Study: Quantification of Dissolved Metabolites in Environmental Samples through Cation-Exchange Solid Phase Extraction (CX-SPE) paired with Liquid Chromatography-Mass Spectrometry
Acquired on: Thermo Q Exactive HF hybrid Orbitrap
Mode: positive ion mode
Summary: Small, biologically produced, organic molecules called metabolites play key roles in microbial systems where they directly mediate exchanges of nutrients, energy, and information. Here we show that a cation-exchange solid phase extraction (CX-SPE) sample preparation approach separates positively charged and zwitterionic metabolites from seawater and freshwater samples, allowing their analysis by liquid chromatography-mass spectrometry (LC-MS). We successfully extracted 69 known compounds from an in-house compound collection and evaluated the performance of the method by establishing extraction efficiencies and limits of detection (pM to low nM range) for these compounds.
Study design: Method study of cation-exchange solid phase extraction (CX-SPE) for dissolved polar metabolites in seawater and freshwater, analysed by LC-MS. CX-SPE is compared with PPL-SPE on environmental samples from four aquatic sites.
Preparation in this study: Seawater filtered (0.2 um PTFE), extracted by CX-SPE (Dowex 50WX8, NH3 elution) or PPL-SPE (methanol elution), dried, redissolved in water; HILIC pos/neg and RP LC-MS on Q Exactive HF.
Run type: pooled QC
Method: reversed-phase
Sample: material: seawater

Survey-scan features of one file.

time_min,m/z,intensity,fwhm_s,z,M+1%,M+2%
3.78,139.075,2.0e6,5,1,8,-
3.79,158.003,1.1e6,7,-,-,-
3.80,121.065,5.3e5,5,1,8,-
3.86,300.069,2.5e6,3,1,15,5
3.87,183.078,4.7e6,4,1,6,1
3.87,98.985,1.6e6,4,-,-,-
3.87,155.047,5.8e5,4,-,-,-
3.91,146.060,6.6e5,4,1,9,-
3.92,158.003,1.1e6,7,-,-,-
4.00,137.060,5.3e5,3,1,7,-
4.08,158.003,1.1e6,7,-,-,-
4.08,144.138,1.1e6,5,1,9,-
4.11,145.076,9.3e5,400,-,-,-
4.13,476.307,9.9e5,3,1,20,4
4.23,383.153,1.4e6,3,1,15,3
4.31,144.982,2.5e6,3,1,4,46
4.33,148.076,6.0e5,4,1,9,-
4.45,172.076,3.6e6,4,1,11,-
4.45,177.127,5.6e5,3,1,11,-
4.49,520.333,7.8e5,3,1,31,6
4.56,152.107,6.2e5,7,-,-,-
4.67,158.003,1.0e6,25,-,-,-
4.72,328.100,6.5e5,3,1,21,-
4.73,166.086,3.1e6,3,1,9,-
4.77,166.080,1.1e6,3,1,8,-
4.79,198.128,2.5e6,4,1,14,-
4.79,160.076,1.4e6,4,1,10,-
4.82,328.100,9.6e5,3,1,20,4
4.89,182.108,1.2e6,3,1,4,-
4.89,182.154,2.6e6,7,1,11,-
4.89,171.568,1.0e6,4,2,15,-
4.90,181.102,7.7e6,4,1,10,2
4.90,134.090,1.9e6,4,1,8,5
4.90,151.055,1.5e6,4,2,14,-
4.90,133.084,9.2e5,3,-,-,-
4.90,135.097,1.1e6,4,1,12,-
4.90,180.096,6.7e5,3,-,-,-
4.91,171.149,2.8e7,5,1,10,-
4.94,228.069,9.2e5,5,1,11,5
5.03,160.076,9.3e5,4,1,10,-
